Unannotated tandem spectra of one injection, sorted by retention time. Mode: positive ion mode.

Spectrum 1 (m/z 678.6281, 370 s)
```
107.9657 [69.06]
147.0747 [81.79]
158.9647 [70.91]
173.1476 [76.35]
177.1201 [81.79]
209.1147 [58.18]
220.9323 [69.06]
226.9519 [70.91]
247.1275 [90.89]
247.1980 [63.62]
252.1107 [69.06]
291.2405 [79.97]
301.1280 [56.37]
312.0985 [100.00]
362.7564 [63.62]
365.0574 [78.16]
377.8169 [67.24]
382.9595 [69.06]
394.1465 [76.35]
397.2302 [85.41]
398.1906 [67.24]
402.2379 [49.07]
405.1702 [65.43]
519.2014 [63.62]
542.0098 [85.41]
661.4419 [56.37]
662.4609 [59.99]
664.3904 [65.43]
```

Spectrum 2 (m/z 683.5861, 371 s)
```
111.0433 [80.97]
133.9830 [87.33]
138.1026 [100.00]
177.1134 [66.67]
216.9247 [76.20]
266.8969 [61.94]
278.8985 [58.76]
295.1300 [69.85]
302.1557 [60.35]
321.1451 [87.33]
355.8085 [61.94]
367.2389 [71.43]
391.1925 [96.82]
406.1998 [68.26]
407.2754 [65.08]
409.2249 [76.20]
414.2608 [73.02]
434.7849 [80.97]
461.2381 [60.35]
537.0447 [79.38]
551.9642 [58.76]
573.6038 [74.61]
576.9975 [63.53]
578.1501 [74.61]
628.7345 [71.43]
645.3442 [69.85]
666.1501 [60.35]
680.4779 [96.82]
```

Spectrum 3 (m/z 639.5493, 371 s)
```
186.0830 [90.72]
201.0870 [72.23]
205.8843 [68.53]
216.9217 [85.20]
226.9531 [100.00]
243.1174 [68.53]
253.0719 [87.02]
257.1403 [79.62]
271.1466 [75.92]
273.0669 [66.65]
277.9289 [85.20]
359.2256 [66.65]
361.1777 [70.35]
362.2013 [68.53]
363.2494 [74.11]
365.1303 [46.30]
387.1842 [77.80]
392.9183 [66.65]
414.7875 [72.23]
496.8338 [85.20]
506.9314 [75.92]
553.2933 [61.13]
554.2997 [64.83]
567.3347 [75.92]
585.4075 [75.92]
602.3710 [85.20]
636.4675 [64.83]
```

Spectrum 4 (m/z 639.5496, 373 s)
```
183.0927 [46.64]
186.0830 [54.42]
225.2388 [56.67]
227.2112 [50.00]
233.0860 [44.44]
253.0719 [50.00]
257.1211 [43.33]
259.1290 [56.67]
287.1541 [72.22]
301.1465 [53.31]
349.2029 [58.88]
363.1659 [46.64]
363.2001 [59.98]
363.2380 [44.44]
365.1948 [100.00]
372.1748 [44.44]
380.2611 [66.65]
381.1270 [81.10]
385.7798 [50.00]
439.1485 [47.75]
457.1955 [46.64]
523.0075 [51.10]
553.2914 [48.90]
569.3233 [45.54]
578.2554 [46.64]
583.6322 [46.64]
636.4629 [43.33]
637.4870 [51.10]
```

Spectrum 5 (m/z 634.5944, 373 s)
```
145.1214 [54.81]
158.9670 [58.26]
163.1136 [53.94]
165.0867 [39.15]
184.1120 [40.90]
199.1109 [34.80]
221.1657 [36.54]
226.9468 [35.67]
247.1303 [33.93]
248.2139 [43.48]
271.1498 [33.93]
272.8203 [35.67]
275.0930 [42.61]
291.2269 [32.18]
292.2346 [40.03]
315.1572 [33.05]
316.7985 [32.18]
353.2755 [32.18]
357.1724 [38.28]
367.1054 [38.28]
392.2126 [40.90]
417.8531 [38.28]
491.2870 [32.18]
498.9163 [43.48]
614.3669 [37.41]
617.4208 [100.00]
618.4282 [45.22]
619.4233 [37.41]
```

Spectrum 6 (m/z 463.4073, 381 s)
```
111.0387 [55.08]
195.0287 [44.95]
261.0438 [43.82]
318.1872 [57.32]
337.1764 [48.34]
377.1933 [100.00]
377.8651 [41.58]
378.2095 [51.71]
394.2195 [40.45]
397.9264 [46.09]
404.0952 [50.58]
406.2262 [41.58]
419.2152 [44.95]
424.1844 [41.58]
443.2137 [42.70]
447.3962 [49.46]
461.2191 [44.95]
463.4142 [61.81]
```

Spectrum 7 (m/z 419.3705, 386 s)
```
109.0637 [64.91]
111.0448 [78.93]
150.0257 [73.65]
171.0606 [63.13]
189.0910 [73.65]
203.1456 [61.36]
204.1452 [91.22]
220.0975 [91.22]
223.0894 [91.22]
248.0684 [84.16]
250.1791 [61.36]
271.9420 [77.15]
278.8672 [61.36]
285.1429 [80.66]
291.1224 [82.43]
293.1387 [68.41]
294.1310 [61.36]
311.2042 [75.42]
330.8841 [66.64]
333.1666 [49.11]
347.1885 [64.91]
378.0891 [70.14]
382.6961 [68.41]
385.2310 [84.16]
387.8168 [66.64]
413.2589 [100.00]
417.2126 [82.43]
419.3673 [56.12]
```

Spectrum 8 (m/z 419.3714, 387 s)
```
127.1496 [84.31]
135.0021 [70.01]
143.0875 [74.30]
155.0735 [81.45]
165.0881 [59.99]
171.0838 [59.99]
175.1104 [64.28]
178.1031 [67.14]
193.0876 [75.73]
193.9791 [58.56]
197.0761 [74.30]
212.8886 [59.99]
221.1494 [59.99]
224.0978 [59.99]
226.1760 [62.85]
261.1621 [100.00]
293.1348 [58.56]
320.1772 [71.44]
340.1859 [77.16]
360.1020 [62.85]
361.2773 [84.31]
377.1450 [61.42]
378.1737 [71.44]
384.1958 [61.42]
401.2988 [65.71]
402.9628 [70.01]
416.7446 [57.13]
417.2729 [65.71]
```

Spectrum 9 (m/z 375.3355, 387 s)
```
116.9294 [45.80]
146.9866 [45.80]
220.9009 [47.02]
228.1405 [48.19]
235.8971 [53.03]
236.9068 [42.19]
254.2809 [50.63]
291.1213 [48.19]
301.1340 [62.69]
314.1525 [53.03]
315.1905 [100.00]
316.1923 [49.41]
373.1980 [51.81]
```

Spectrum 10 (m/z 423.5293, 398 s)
```
127.1447 [60.49]
137.0231 [51.18]
140.1433 [52.33]
141.1441 [44.20]
165.0876 [58.16]
179.0662 [47.67]
184.0831 [46.53]
198.1609 [48.85]
219.0968 [41.87]
244.8681 [45.35]
259.1295 [53.51]
276.0615 [45.35]
292.1739 [54.65]
293.1722 [44.20]
330.1083 [67.46]
353.2009 [55.83]
353.3019 [48.85]
357.0184 [47.67]
362.0141 [48.85]
372.8240 [52.33]
385.1790 [43.02]
419.1150 [48.85]
421.2009 [27.92]
421.2361 [100.00]
421.2851 [41.87]
```

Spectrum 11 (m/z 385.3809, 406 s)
```
145.0531 [100.00]
177.9924 [52.88]
185.0514 [65.74]
198.1081 [65.74]
202.1309 [57.17]
204.9871 [62.90]
218.9588 [51.44]
224.0023 [52.88]
263.1499 [64.30]
269.2375 [67.18]
299.1411 [57.17]
315.2466 [70.03]
323.2000 [81.48]
324.3279 [80.04]
337.1277 [82.85]
343.1945 [74.28]
365.1758 [57.17]
383.1560 [48.60]
383.2193 [60.01]
383.3192 [64.30]
385.3753 [72.87]
```

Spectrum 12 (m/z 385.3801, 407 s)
```
107.0897 [73.02]
131.0041 [60.30]
142.0773 [63.49]
157.0146 [55.55]
159.9658 [77.74]
160.1194 [55.55]
242.1203 [65.05]
283.1126 [66.64]
285.1789 [57.14]
288.9112 [63.49]
297.2302 [57.14]
309.9161 [65.05]
315.1262 [55.55]
341.2137 [66.64]
351.1736 [79.34]
355.1489 [69.83]
356.1246 [80.93]
363.1931 [57.14]
367.1861 [58.70]
369.1908 [58.70]
370.2545 [55.55]
383.1854 [66.64]
383.1992 [65.05]
383.2112 [100.00]
```

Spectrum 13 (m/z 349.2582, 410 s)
```
175.1104 [72.21]
193.1955 [70.37]
204.1448 [64.79]
216.1559 [68.50]
221.1080 [70.37]
227.0717 [100.00]
261.1492 [77.75]
275.9400 [85.17]
276.9194 [72.21]
281.9089 [70.37]
293.7279 [96.26]
303.2338 [90.71]
313.1973 [94.46]
325.1925 [79.63]
338.3861 [81.50]
347.1679 [75.95]
347.2101 [96.26]
```

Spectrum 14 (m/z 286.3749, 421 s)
```
97.0978 [12.47]
100.0475 [10.91]
111.1162 [17.66]
113.1307 [13.51]
138.8609 [10.65]
141.9522 [12.47]
142.0827 [13.51]
144.0965 [10.39]
144.8452 [10.91]
149.1275 [10.39]
156.0990 [14.29]
156.9230 [14.80]
157.0801 [11.43]
169.1971 [10.65]
180.0645 [13.51]
190.8713 [13.24]
197.1101 [10.39]
217.0820 [11.17]
220.9285 [10.91]
225.1601 [10.39]
227.1862 [12.73]
246.1385 [10.13]
256.1668 [10.13]
268.3012 [21.30]
278.1400 [10.65]
283.8945 [10.39]
284.2944 [16.63]
284.3322 [100.00]
```

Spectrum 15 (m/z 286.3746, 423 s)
```
88.0759 [15.12]
137.0076 [14.20]
144.1000 [13.26]
173.0053 [13.88]
174.0460 [14.20]
182.1722 [13.57]
184.2300 [12.65]
201.8827 [12.65]
220.9310 [15.73]
226.1676 [12.96]
237.1034 [11.42]
238.9332 [14.20]
267.2697 [15.12]
268.2945 [21.29]
284.3291 [100.00]
```

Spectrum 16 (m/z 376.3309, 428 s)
```
165.1295 [100.00]
185.0440 [59.10]
185.8543 [57.59]
240.1469 [54.55]
241.0698 [57.59]
265.1302 [57.59]
311.1239 [56.07]
317.1941 [60.62]
346.3404 [72.76]
347.9606 [63.65]
359.2690 [71.21]
374.2291 [45.45]
374.3125 [81.86]
```

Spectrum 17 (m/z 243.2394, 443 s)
```
130.0045 [33.62]
131.0572 [29.51]
131.0845 [31.99]
133.0719 [32.80]
135.0789 [41.81]
152.0581 [40.18]
158.0855 [32.80]
162.0042 [29.51]
162.9707 [37.73]
165.9617 [35.25]
169.0497 [40.18]
171.0900 [43.47]
171.1143 [28.70]
183.0840 [28.70]
185.1048 [32.80]
186.1166 [45.10]
193.0385 [36.91]
198.1146 [40.99]
200.1265 [75.45]
201.1004 [49.18]
201.1315 [37.73]
201.1540 [31.17]
211.1363 [33.62]
213.0404 [36.07]
214.1356 [44.28]
221.1446 [37.73]
228.1586 [100.00]
230.1622 [33.62]
```

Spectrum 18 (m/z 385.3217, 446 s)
```
121.0674 [31.18]
121.1024 [29.42]
134.1071 [31.18]
142.0759 [27.64]
148.1065 [26.46]
171.1158 [25.29]
194.1149 [42.94]
212.1325 [29.42]
217.1588 [22.35]
218.1247 [24.71]
219.0968 [43.53]
220.1012 [22.35]
223.9202 [24.71]
236.1061 [24.12]
236.1367 [24.71]
239.1461 [24.12]
241.0394 [22.35]
254.1394 [22.94]
259.1299 [100.00]
260.1334 [45.87]
276.1167 [24.12]
324.2510 [24.12]
325.1834 [21.18]
328.2218 [22.35]
330.1833 [30.00]
342.8501 [25.29]
349.1651 [25.88]
383.1959 [23.54]
```

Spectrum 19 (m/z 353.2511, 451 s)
```
52.0271 [3.17]
109.0663 [3.10]
167.0998 [3.62]
171.0076 [3.78]
171.1187 [3.32]
189.0160 [44.16]
191.0204 [3.40]
207.0267 [2.95]
220.9348 [3.85]
238.1657 [2.95]
239.0941 [3.25]
241.1169 [3.32]
271.0938 [100.00]
272.0958 [26.28]
273.0992 [5.59]
283.1751 [3.10]
289.1334 [3.10]
298.2799 [3.32]
301.1842 [4.08]
308.3756 [3.62]
324.3303 [3.25]
331.3057 [4.30]
335.2219 [3.55]
338.3370 [3.02]
339.7917 [3.25]
347.1678 [3.40]
351.1841 [4.98]
351.2863 [3.78]
```

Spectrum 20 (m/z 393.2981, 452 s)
```
107.9634 [5.71]
189.0120 [19.71]
190.0124 [4.80]
215.9671 [5.84]
261.1091 [4.93]
271.0928 [8.69]
312.1261 [4.93]
328.7606 [4.93]
334.9159 [5.97]
346.9417 [4.67]
353.1703 [100.00]
354.1694 [21.79]
361.1132 [5.06]
362.2175 [4.15]
375.1404 [6.74]
390.2679 [5.84]
391.1253 [5.45]
391.1938 [5.32]
```

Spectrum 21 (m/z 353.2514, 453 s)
```
107.9614 [2.05]
171.0043 [5.85]
172.0127 [2.14]
188.9277 [2.35]
189.0166 [32.94]
229.1199 [2.26]
247.2647 [2.09]
271.0926 [100.00]
272.0971 [12.22]
273.0992 [2.31]
275.0500 [2.52]
288.9192 [2.31]
338.8607 [2.01]
```

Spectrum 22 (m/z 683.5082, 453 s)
```
171.0028 [2.26]
189.0152 [10.55]
271.0936 [22.20]
272.0971 [3.64]
353.1718 [100.00]
354.1755 [25.02]
355.1783 [2.35]
```

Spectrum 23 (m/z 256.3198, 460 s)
```
105.0678 [72.21]
125.0924 [74.07]
131.0692 [87.02]
137.1318 [79.61]
156.8891 [92.56]
170.9759 [77.79]
189.1607 [92.56]
196.9158 [72.21]
224.1176 [64.81]
240.1604 [96.28]
254.2608 [100.00]
```

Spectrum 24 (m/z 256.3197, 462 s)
```
102.0938 [100.00]
115.0700 [72.86]
165.9010 [62.88]
213.9232 [54.28]
236.9333 [57.17]
239.1439 [64.30]
240.1636 [67.16]
```

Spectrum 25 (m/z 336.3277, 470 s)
```
109.0708 [6.96]
129.9917 [4.28]
150.0894 [7.57]
151.0595 [5.86]
151.0782 [4.76]
152.1008 [4.40]
153.1087 [6.47]
164.1060 [5.99]
165.0896 [6.23]
178.1191 [6.23]
195.0876 [42.37]
196.0932 [5.25]
207.0946 [4.64]
224.1282 [100.00]
224.2133 [4.89]
225.1302 [16.13]
226.1244 [5.01]
267.2685 [5.50]
272.8672 [5.25]
273.8806 [4.28]
277.2166 [4.89]
283.1657 [19.42]
290.8865 [4.28]
295.1924 [5.74]
307.8528 [5.01]
308.2894 [5.25]
328.8989 [5.86]
334.3383 [5.01]
```

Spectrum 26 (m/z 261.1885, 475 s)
```
112.0208 [52.89]
129.9870 [43.47]
187.0591 [29.69]
242.1104 [30.42]
243.1240 [32.60]
256.1556 [37.69]
259.0810 [67.36]
259.1166 [34.05]
259.1583 [27.52]
259.2838 [100.00]
```

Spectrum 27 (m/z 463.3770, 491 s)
```
133.0863 [90.73]
209.1209 [72.20]
257.9165 [68.51]
268.7763 [70.38]
329.1870 [100.00]
333.8102 [74.08]
336.1777 [64.81]
361.0646 [79.65]
384.1831 [74.08]
389.2182 [94.43]
445.2544 [90.73]
460.2818 [64.81]
460.3629 [70.38]
461.2862 [64.81]
461.3583 [68.51]
```

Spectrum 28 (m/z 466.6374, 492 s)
```
205.0829 [21.82]
215.2516 [22.42]
242.2823 [100.00]
244.9237 [22.42]
245.0764 [26.66]
286.2951 [24.24]
309.8981 [22.42]
322.3448 [30.30]
332.9455 [29.71]
336.9297 [25.45]
378.1302 [24.86]
381.3294 [24.86]
401.1465 [22.42]
404.2933 [21.21]
410.1402 [23.03]
413.0430 [26.66]
427.0605 [24.24]
427.2497 [29.09]
447.3986 [26.07]
463.2878 [20.00]
463.3035 [18.79]
463.7757 [43.63]
464.2949 [30.30]
464.5182 [27.88]
```

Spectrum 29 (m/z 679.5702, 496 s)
```
139.9141 [65.46]
158.9545 [81.83]
200.9544 [100.00]
219.1726 [69.08]
220.9320 [67.25]
226.9451 [92.75]
247.2022 [69.08]
268.1305 [96.34]
351.2512 [70.92]
362.1995 [78.17]
389.1856 [70.92]
389.2388 [78.17]
393.2498 [70.92]
406.9501 [69.08]
442.8637 [67.25]
472.4862 [67.25]
473.1180 [65.46]
480.7537 [80.00]
546.7310 [72.75]
615.0182 [81.83]
616.9493 [76.34]
623.5806 [80.00]
646.1483 [90.92]
677.3997 [52.71]
```

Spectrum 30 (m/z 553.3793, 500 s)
```
128.9497 [16.20]
134.0659 [18.19]
165.0969 [20.56]
213.0730 [17.79]
226.9567 [16.20]
230.1694 [14.62]
284.2848 [18.98]
288.9204 [15.41]
295.2120 [14.23]
311.0865 [15.82]
312.9636 [20.16]
342.9281 [15.41]
352.8867 [14.62]
354.9307 [20.16]
362.1503 [15.02]
410.2728 [14.62]
421.0321 [15.82]
421.2553 [14.62]
422.2620 [14.62]
485.9074 [15.82]
488.9741 [20.56]
518.9967 [22.93]
528.0027 [17.79]
530.8462 [15.41]
531.3415 [23.32]
532.2731 [16.61]
547.3221 [15.02]
551.3536 [100.00]
```

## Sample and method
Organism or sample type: Cyanobacteria
Acquired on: maXis
Preparation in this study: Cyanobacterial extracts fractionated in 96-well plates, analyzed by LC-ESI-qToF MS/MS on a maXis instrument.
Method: LC-ESI-qToF MS/MS, maXis
Study: Cyanobacteria
